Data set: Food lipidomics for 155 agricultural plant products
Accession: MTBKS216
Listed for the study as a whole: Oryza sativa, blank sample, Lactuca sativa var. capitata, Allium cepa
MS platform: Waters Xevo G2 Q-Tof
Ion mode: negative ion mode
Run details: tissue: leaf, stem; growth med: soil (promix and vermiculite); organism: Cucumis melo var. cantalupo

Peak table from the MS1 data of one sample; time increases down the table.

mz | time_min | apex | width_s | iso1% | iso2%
146.9672 | 1.96 | 2.7e2 | 2 | - | -
320.7140 | 1.96 | 3.0e2 | 5 | - | -
160.8447 | 1.96 | 2.9e2 | 1 | - | -
453.2844 | 1.97 | 3.5e2 | 2 | - | -
881.4174 | 1.97 | 1.9e2 | 3 | - | -
255.8222 | 1.98 | 5.2e2 | 3 | - | -
137.0084 | 1.98 | 2.5e2 | 3 | - | -
227.7930 | 1.98 | 2.0e2 | 2 | - | -
723.4401 | 1.99 | 3.2e2 | 2 | - | -
769.4325 | 1.99 | 2.7e2 | 6 | - | -
136.0541 | 2.00 | 3.9e2 | 2 | - | -
299.2022 | 2.00 | 3.8e2 | 1 | - | -
142.8795 | 2.00 | 2.9e2 | 3 | - | -
243.9014 | 2.00 | 2.9e2 | 2 | - | -
671.4659 | 2.01 | 4.6e2 | 1 | - | -
121.0422 | 2.02 | 2.3e2 | 3 | - | -
881.3939 | 2.02 | 2.2e2 | 1 | 66 | -
478.1113 | 2.02 | 2.0e2 | 2 | - | -
476.1159 | 2.02 | 3.0e2 | 2 | - | -
299.8645 | 2.02 | 2.0e2 | 5 | - | -
771.1860 | 2.03 | 4.3e2 | 4 | - | -
148.0516 | 2.03 | 2.2e2 | 3 | - | -
158.9741 | 2.03 | 6.3e2 | 2 | - | -
767.4307 | 2.03 | 4.2e2 | 1 | - | -
144.8798 | 2.03 | 3.6e2 | 3 | - | -
180.8402 | 2.04 | 6.5e2 | 8 | - | -
669.4442 | 2.04 | 5.1e2 | 2 | - | -
162.8404 | 2.04 | 2.8e2 | 6 | - | -
297.8719 | 2.04 | 2.3e2 | 3 | - | -
199.8041 | 2.04 | 6.2e2 | 4 | - | -
693.4540 | 2.04 | 3.4e2 | 6 | - | -
299.1987 | 2.04 | 2.0e2 | 2 | - | -
257.8199 | 2.04 | 4.9e2 | 2 | - | -
134.8939 | 2.04 | 2.2e2 | 2 | - | -
693.4391 | 2.06 | 3.4e2 | 2 | - | -
136.0501 | 2.07 | 3.6e2 | 3 | - | -
142.8856 | 2.07 | 2.4e2 | 2 | - | -
341.9150 | 2.07 | 2.1e2 | 1 | - | -
255.8241 | 2.07 | 7.1e2 | 8 | - | -
658.4062 | 2.07 | 4.8e2 | 2 | - | -
223.8456 | 2.08 | 3.4e2 | 2 | - | -
320.7204 | 2.08 | 2.7e2 | 2 | - | -
297.8686 | 2.08 | 2.2e2 | 2 | - | -
916.4932 | 2.08 | 2.5e2 | 5 | - | -
299.8733 | 2.09 | 2.7e2 | 1 | - | -
324.7112 | 2.09 | 2.4e2 | 1 | - | -
255.8203 | 2.09 | 6.6e2 | 2 | - | -
695.4582 | 2.09 | 3.3e2 | 1 | - | -
223.8405 | 2.09 | 3.0e2 | 2 | - | -
691.4316 | 2.09 | 2.9e2 | 2 | - | -
723.4397 | 2.09 | 2.2e2 | 3 | - | -
134.0368 | 2.09 | 2.2e2 | 4 | - | -
781.4407 | 2.09 | 2.0e2 | 4 | - | -
322.7159 | 2.10 | 2.3e2 | 2 | - | -
655.1978 | 2.10 | 5.2e2 | 2 | - | -
210.9471 | 2.11 | 2.2e2 | 2 | - | -
771.4379 | 2.11 | 3.7e2 | 2 | - | -
106.0425 | 2.11 | 2.2e2 | 5 | - | -
160.8418 | 2.12 | 3.1e2 | 7 | - | -
655.2081 | 2.12 | 6.6e2 | 1 | - | -
116.9247 | 2.12 | 2.7e2 | 3 | - | -
670.4481 | 2.12 | 2.2e2 | 3 | - | -
116.9298 | 2.13 | 2.4e2 | 2 | - | -
815.4734 | 2.13 | 2.2e2 | 3 | - | -
695.4506 | 2.13 | 2.6e2 | 1 | - | -
121.0410 | 2.13 | 2.5e2 | 6 | - | -
144.9234 | 2.14 | 3.2e2 | 3 | - | -
805.4428 | 2.14 | 2.6e2 | 1 | - | -
320.7198 | 2.14 | 2.4e2 | 2 | - | -
674.4035 | 2.14 | 2.1e2 | 2 | - | -
131.0355 | 2.14 | 2.2e2 | 1 | - | -
144.8808 | 2.14 | 3.5e2 | 6 | - | -
771.1884 | 2.14 | 2.7e2 | 2 | - | -
263.8883 | 2.14 | 2.7e2 | 2 | - | -
225.7996 | 2.14 | 2.4e2 | 1 | - | -
769.1757 | 2.14 | 2.1e2 | 1 | - | -
832.4726 | 2.15 | 2.5e2 | 2 | - | -
695.4644 | 2.15 | 2.1e2 | 4 | - | -
691.4429 | 2.15 | 3.8e2 | 3 | - | -
770.4447 | 2.15 | 2.9e2 | 2 | - | -
805.5123 | 2.16 | 6.6e2 | 3 | - | -
873.4780 | 2.16 | 4.7e2 | 5 | - | -
866.5006 | 2.16 | 3.6e2 | 3 | - | -
822.4983 | 2.16 | 6.6e2 | 3 | - | -
769.4235 | 2.16 | 3.4e2 | 2 | - | -
820.4996 | 2.16 | 2.7e2 | 3 | - | -
875.4677 | 2.16 | 2.2e2 | 2 | - | -
803.4996 | 2.16 | 4.9e2 | 3 | - | -
495.2938 | 2.16 | 3.1e2 | 3 | - | -
901.4979 | 2.16 | 3.0e2 | 3 | - | -
883.5001 | 2.16 | 2.8e2 | 3 | - | -
853.5017 | 2.16 | 2.3e2 | 3 | - | -
857.4766 | 2.17 | 6.0e2 | 2 | - | -
900.5078 | 2.17 | 4.0e2 | 2 | - | -
874.4884 | 2.17 | 2.4e2 | 2 | - | -
919.4910 | 2.17 | 2.3e2 | 2 | - | -
628.3711 | 2.18 | 2.9e2 | 4 | - | -
144.8833 | 2.18 | 2.1e2 | 4 | - | -
724.3481 | 2.19 | 2.4e2 | 5 | - | -
740.4361 | 2.19 | 2.2e2 | 5 | - | -
